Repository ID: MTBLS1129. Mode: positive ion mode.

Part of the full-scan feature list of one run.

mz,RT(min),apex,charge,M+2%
214.088,0.03,8.7e4,-,-
203.223,0.27,2.9e5,-,-
129.137,0.27,7.1e4,1,-
110.008,0.31,3.0e5,-,-
128.017,0.31,2.2e5,-,-
241.999,0.31,1.4e5,1,-
123.038,0.31,6.7e4,1,12
130.085,0.32,3.2e5,1,-
147.111,0.32,7.8e4,-,-
223.023,0.33,2.4e5,-,-
207.050,0.33,2.1e5,-,-
359.000,0.33,1.3e5,-,-
191.075,0.33,1.0e5,1,-
343.025,0.33,1.0e5,-,-
122.924,0.33,1.7e5,-,-
478.836,0.33,1.2e5,-,-
206.885,0.33,1.1e5,-,-
494.813,0.33,9.0e4,1,25
410.849,0.33,8.7e4,1,19
190.911,0.33,8.6e4,-,-
462.861,0.33,6.4e4,-,-
394.874,0.33,6.2e4,-,-
251.029,0.34,1.7e5,-,-
235.056,0.34,1.5e5,-,-
296.066,0.35,4.1e5,1,6
222.028,0.35,1.6e5,-,-
104.106,0.35,1.3e6,1,-
175.119,0.35,1.0e6,-,-
203.051,0.35,1.3e5,-,-
206.054,0.35,7.6e4,-,-
280.092,0.35,6.9e4,-,-
184.072,0.36,1.9e6,1,1
258.110,0.36,1.1e6,1,-
130.048,0.36,2.9e5,1,-
291.129,0.36,7.8e4,-,-
162.112,0.36,1.2e6,1,-
148.059,0.36,8.0e4,1,-
118.086,0.37,3.7e5,1,-
98.983,0.37,2.4e5,-,-
365.107,0.37,6.3e4,-,-
287.242,0.37,2.8e5,1,-
132.077,0.38,1.7e6,1,-
203.149,0.38,2.9e5,-,-
465.051,0.38,8.3e4,1,13
90.053,0.38,8.2e4,-,-
146.115,0.38,6.5e4,-,-
134.116,0.38,2.4e5,1,-
427.095,0.38,2.4e5,1,8
116.069,0.38,1.3e5,1,-
144.100,0.39,2.5e5,1,-
160.131,0.40,1.2e5,-,-
204.123,0.42,4.5e5,1,-
177.957,0.44,1.1e5,-,-
84.959,0.52,1.1e6,-,-
298.043,0.52,1.2e5,-,-
113.036,0.54,1.1e5,-,-
169.037,0.55,2.2e5,-,-
174.992,0.55,1.4e5,1,-
219.020,0.56,1.5e5,1,-
204.126,0.56,8.0e5,1,-
123.056,0.57,1.2e6,1,-
133.033,0.58,2.0e5,-,-
150.059,0.58,8.0e4,1,-
137.049,0.60,3.7e6,1,-
159.027,0.60,2.1e5,1,-
119.036,0.60,1.1e5,-,-
220.999,0.60,1.6e5,1,2
137.320,0.60,8.9e4,-,-
153.041,0.68,9.4e5,1,-
348.070,0.68,1.2e5,1,2
248.149,0.72,7.7e4,1,-
202.180,0.75,1.6e5,1,-
329.031,0.83,1.1e5,1,2
267.059,0.84,2.5e5,1,1
136.076,0.86,5.2e5,1,-
165.054,0.86,3.8e5,1,-
182.084,0.86,3.0e5,1,1
123.044,0.86,2.2e5,1,1
119.051,0.86,1.9e5,1,-
147.044,0.86,1.5e5,1,-
132.102,1.00,9.1e4,1,-
216.053,1.00,7.8e4,1,-
214.917,1.02,1.1e6,-,-
84.959,1.02,1.1e6,-,-
344.876,1.02,2.0e5,-,-
298.042,1.02,1.1e5,-,-
279.094,1.02,6.7e4,-,-
307.084,1.04,1.1e5,2,-
268.107,1.25,2.7e5,-,-
136.062,1.26,8.5e4,1,-
152.058,1.46,1.8e5,1,-
137.047,1.47,1.1e6,1,-
559.150,1.47,5.0e5,1,3
291.070,1.47,4.6e5,1,1
307.045,1.47,1.1e5,-,-
214.918,1.52,1.1e6,-,-
84.959,1.52,1.0e6,1,-
186.922,1.52,2.2e5,-,-
298.042,1.52,1.1e5,1,-
279.094,1.52,6.5e4,-,-
214.091,1.53,7.8e4,-,-
173.078,1.66,9.3e4,1,1
143.998,1.71,1.4e5,1,-
125.987,1.83,1.4e5,-,-
120.082,1.90,2.7e6,1,-
103.055,1.90,7.1e5,1,-
166.086,1.90,6.5e5,1,1
95.049,1.90,7.2e4,1,-
118.066,1.90,7.1e4,-,-
250.038,1.90,6.6e4,1,-
320.096,1.93,2.4e5,1,1
488.235,1.97,7.2e4,1,-
214.917,2.02,1.1e6,1,-
84.959,2.02,1.0e6,-,-
186.922,2.02,2.2e5,-,-
232.928,2.02,1.1e5,-,-
298.042,2.02,9.1e4,1,-
279.093,2.02,6.4e4,-,-
125.986,2.06,1.7e5,-,-
172.073,2.10,5.9e5,-,-
128.046,2.10,1.4e5,-,-
217.104,2.11,6.8e5,1,1
230.141,2.13,8.7e4,1,-
384.116,2.14,8.3e4,1,3
267.169,2.19,1.7e5,1,-
232.154,2.22,1.7e5,1,-
315.147,2.22,9.1e4,1,5
297.169,2.22,6.4e4,2,-
365.212,2.23,2.1e5,2,-
261.130,2.30,2.2e5,1,-
188.071,2.33,2.3e6,1,1
146.060,2.33,3.6e5,1,-
144.081,2.33,2.0e5,1,-
118.066,2.33,1.8e5,1,-
205.097,2.33,8.4e4,1,-
170.060,2.33,8.1e4,1,-
143.998,2.39,6.4e4,-,-
305.158,2.44,1.3e5,1,-
214.917,2.52,1.1e6,-,-
84.959,2.52,9.5e5,-,-
186.922,2.52,2.2e5,-,-
344.875,2.52,2.0e5,-,-
232.927,2.52,1.1e5,-,-
279.094,2.52,6.2e4,-,-
510.585,2.53,3.3e5,3,-
349.184,2.56,9.8e4,1,-
710.083,2.60,1.2e5,-,-
709.942,2.60,1.1e5,-,-
710.225,2.60,8.7e4,-,-
828.093,2.60,8.4e4,-,-
709.791,2.61,8.4e4,1,2
652.805,2.61,7.6e4,2,-
828.085,2.61,7.5e4,3,-
316.212,2.61,2.2e5,1,-
393.208,2.66,7.2e4,1,4
543.616,2.69,9.3e4,3,-
432.279,2.75,6.3e4,1,-
397.226,2.77,7.5e4,2,-
235.181,2.84,1.1e5,1,-
393.204,2.87,2.0e5,2,-
393.456,2.87,1.7e5,-,-
523.932,2.87,1.1e5,3,-
520.804,2.88,7.0e4,2,-
393.703,2.88,6.8e4,-,-
459.229,2.98,6.3e4,2,-
459.482,2.99,6.3e4,-,-
214.917,3.02,1.1e6,-,-
84.959,3.02,9.7e5,-,-
186.922,3.02,2.1e5,-,-
344.876,3.02,2.0e5,-,-
232.928,3.02,1.0e5,-,-
470.761,3.12,9.5e4,2,-
182.191,3.17,2.8e5,1,1
425.190,3.40,9.7e5,1,31
447.171,3.40,1.6e5,1,29
214.918,3.52,1.0e6,-,-
84.959,3.52,9.3e5,-,-
344.876,3.52,1.9e5,-,-
232.928,3.52,9.9e4,-,-
218.212,3.54,1.1e5,1,-
171.150,3.54,6.2e4,1,-
233.077,3.62,1.2e5,1,-
734.470,3.86,1.5e6,1,7
756.450,3.86,3.3e5,1,6
576.375,3.86,3.2e5,1,4
734.744,3.86,6.5e4,1,-
415.169,3.95,1.3e5,1,4
672.178,4.01,6.2e4,-,-
214.918,4.01,1.0e6,-,-
84.959,4.01,9.1e5,-,-
232.928,4.01,1.0e5,-,-
683.183,4.02,7.6e4,-,-
551.142,4.02,7.4e4,-,-
684.415,4.02,6.4e4,-,-
559.948,4.03,9.2e4,-,-
694.189,4.03,8.0e4,2,-
695.422,4.03,7.3e4,-,-
559.746,4.03,7.1e4,-,-
558.960,4.03,6.9e4,-,-
560.151,4.03,6.3e4,-,-
568.754,4.04,1.2e5,-,-
705.195,4.04,9.7e4,-,-
568.553,4.04,9.3e4,-,-
567.763,4.04,8.9e4,-,-
568.954,4.04,8.7e4,-,-
706.432,4.04,7.8e4,-,-
567.964,4.04,6.9e4,-,-
569.747,4.04,6.7e4,-,-
567.562,4.04,6.6e4,-,-
704.941,4.04,6.2e4,2,-
706.181,4.04,6.2e4,2,-
577.559,4.04,1.6e5,-,-
576.568,4.04,1.3e5,-,-
577.359,4.04,1.1e5,-,-
716.203,4.04,1.1e5,-,-
717.441,4.04,9.8e4,-,-
578.553,4.04,9.6e4,-,-
576.368,4.04,7.4e4,-,-
578.349,4.04,6.9e4,-,-
715.951,4.04,6.8e4,2,-
717.189,4.04,6.6e4,2,-
577.758,4.05,1.1e5,-,-
576.772,4.05,9.1e4,-,-
728.194,4.05,7.3e4,2,-
948.913,4.05,6.3e4,1,55
586.365,4.05,2.2e5,-,-
585.375,4.05,1.8e5,-,-
586.167,4.05,1.4e5,-,-
586.564,4.05,1.4e5,-,-
587.357,4.05,1.3e5,-,-
727.209,4.05,1.2e5,-,-
728.445,4.05,1.2e5,-,-
585.573,4.05,1.1e5,-,-
585.167,4.05,8.8e4,-,-
587.159,4.05,8.4e4,-,-
586.771,4.05,7.2e4,-,-
726.955,4.05,7.0e4,2,-
595.169,4.06,2.4e5,1,-
594.180,4.06,2.1e5,-,-
594.968,4.06,1.8e5,-,-
595.369,4.06,1.7e5,-,-
594.379,4.06,1.5e5,-,-
738.210,4.06,1.3e5,-,-
593.981,4.06,1.3e5,-,-
739.454,4.06,1.1e5,-,-
595.963,4.06,1.0e5,-,-
737.964,4.06,8.8e4,2,-
739.199,4.06,8.5e4,2,-
595.568,4.06,8.4e4,-,-
594.580,4.06,6.5e4,-,-
602.983,4.06,1.9e5,-,-
603.183,4.06,1.6e5,-,-
749.222,4.06,1.3e5,2,-
750.459,4.06,1.1e5,2,-
604.378,4.06,1.1e5,-,-
750.209,4.06,8.7e4,2,-
748.966,4.06,8.1e4,2,-
603.384,4.06,8.0e4,-,-
603.977,4.07,2.6e5,-,-
604.178,4.07,1.9e5,-,-
603.775,4.07,1.8e5,-,-
604.971,4.07,1.5e5,-,-
602.781,4.07,1.2e5,-,-
613.973,4.07,1.1e5,-,-
604.771,4.07,1.1e5,-,-
612.780,4.07,2.7e5,-,-
611.790,4.07,2.1e5,-,-
612.981,4.07,1.9e5,-,-
612.580,4.07,1.8e5,-,-
611.992,4.07,1.7e5,-,-
611.588,4.07,1.3e5,-,-
760.226,4.07,1.3e5,2,-
761.468,4.07,1.2e5,-,-
613.573,4.07,1.1e5,-,-
613.180,4.07,9.3e4,1,-
612.190,4.07,8.3e4,-,-
761.218,4.07,8.0e4,2,-
759.974,4.07,7.6e4,2,-
608.380,4.07,6.4e4,-,-
609.371,4.07,6.2e4,-,-
621.586,4.08,2.8e5,-,-
620.596,4.08,2.4e5,-,-
621.384,4.08,2.0e5,-,-
621.787,4.08,1.9e5,-,-
620.794,4.08,1.9e5,-,-
622.580,4.08,1.5e5,-,-
771.232,4.08,1.4e5,-,-
620.395,4.08,1.3e5,-,-
772.471,4.08,1.3e5,-,-
771.485,4.08,1.2e5,-,-
621.985,4.08,1.2e5,-,-
622.781,4.08,1.2e5,-,-
629.202,4.08,1.0e5,-,-
620.996,4.08,1.0e5,-,-
772.222,4.08,8.6e4,2,-
770.981,4.08,7.7e4,-,-
771.736,4.08,6.7e4,-,-
617.183,4.08,6.4e4,-,-
773.710,4.08,6.1e4,-,-
630.393,4.08,2.9e5,-,-
630.589,4.08,2.0e5,1,-
629.603,4.08,2.0e5,-,-
783.476,4.08,1.3e5,1,-
782.239,4.08,1.3e5,2,-
630.793,4.08,1.1e5,-,-
622.376,4.08,8.9e4,-,-
781.987,4.08,8.9e4,2,-
783.233,4.08,8.4e4,2,-
625.993,4.08,7.5e4,-,-
784.721,4.08,6.3e4,-,-
629.397,4.09,2.2e5,-,-
630.188,4.09,2.0e5,1,-
631.383,4.09,1.6e5,-,-
639.987,4.09,9.6e4,-,-
536.494,4.09,8.6e4,-,-
528.328,4.09,7.9e4,3,-
529.162,4.09,7.8e4,-,-
528.165,4.09,7.1e4,3,-
634.996,4.09,6.4e4,-,-
639.199,4.09,2.8e5,-,-
638.206,4.09,2.6e5,-,-
639.395,4.09,2.2e5,-,-
638.402,4.09,1.9e5,-,-
638.992,4.09,1.8e5,-,-
640.192,4.09,1.5e5,-,-
543.005,4.09,1.3e5,3,-
535.668,4.09,1.3e5,-,-
640.389,4.09,1.2e5,-,-
793.242,4.09,1.2e5,2,-
638.605,4.09,1.2e5,-,-
794.486,4.09,1.1e5,-,-
646.806,4.09,1.1e5,-,-
639.595,4.09,1.0e5,1,-
647.409,4.09,1.0e5,-,-
536.664,4.09,8.6e4,-,-
535.499,4.09,8.2e4,3,-
794.235,4.09,7.7e4,2,-
634.799,4.09,7.3e4,-,-
792.988,4.09,7.2e4,2,-
643.801,4.09,6.3e4,-,-
542.348,4.09,6.2e4,-,-
648.003,4.10,2.5e5,-,-
647.014,4.10,2.2e5,-,-
648.202,4.10,1.9e5,-,-
647.211,4.10,1.9e5,-,-
647.797,4.10,1.6e5,1,-
648.995,4.10,1.5e5,-,-
638.001,4.10,1.3e5,-,-
649.194,4.10,1.2e5,-,-
805.491,4.10,1.1e5,-,-
804.253,4.10,1.1e5,2,-
543.835,4.10,1.1e5,3,-
648.399,4.10,1.0e5,1,-
542.835,4.10,1.0e5,3,-
540.168,4.10,9.9e4,1,-
542.176,4.10,8.5e4,-,-
544.659,4.10,7.4e4,-,-
805.240,4.10,7.4e4,2,-
803.999,4.10,7.0e4,2,-
549.527,4.10,6.5e4,2,-
656.808,4.10,2.6e5,-,-
655.816,4.10,2.2e5,-,-
657.008,4.10,1.9e5,-,-
656.017,4.10,1.7e5,-,-
550.345,4.10,1.6e5,3,-
656.606,4.10,1.6e5,1,-
551.171,4.10,1.5e5,-,-
657.801,4.10,1.4e5,-,-
543.177,4.10,1.2e5,-,-
658.001,4.10,1.1e5,-,-
815.507,4.10,1.0e5,-,-
655.614,4.10,9.8e4,-,-
816.501,4.10,9.8e4,-,-
656.215,4.10,9.7e4,-,-
657.203,4.10,8.3e4,1,-
543.663,4.10,8.1e4,3,-
547.504,4.10,7.3e4,1,-
815.007,4.10,6.2e4,1,-
665.613,4.11,2.1e5,-,-
557.682,4.11,1.9e5,-,-
665.811,4.11,1.9e5,-,-
664.621,4.11,1.8e5,-,-
664.823,4.11,1.6e5,-,-
665.412,4.11,1.5e5,-,-
558.506,4.11,1.3e5,-,-
550.174,4.11,1.2e5,3,-
666.802,4.11,1.0e5,-,-
827.504,4.11,9.4e4,-,-
558.340,4.11,9.3e4,3,-
665.021,4.11,9.0e4,-,-
664.419,4.11,8.9e4,-,-
547.334,4.11,8.5e4,3,-
551.007,4.11,8.5e4,3,-
666.011,4.11,8.4e4,1,-
558.014,4.11,8.1e4,-,-
556.690,4.11,6.9e4,3,-
546.675,4.11,6.7e4,2,-
673.422,4.12,1.7e5,-,-
674.616,4.12,1.6e5,1,-
666.604,4.12,1.2e5,-,-
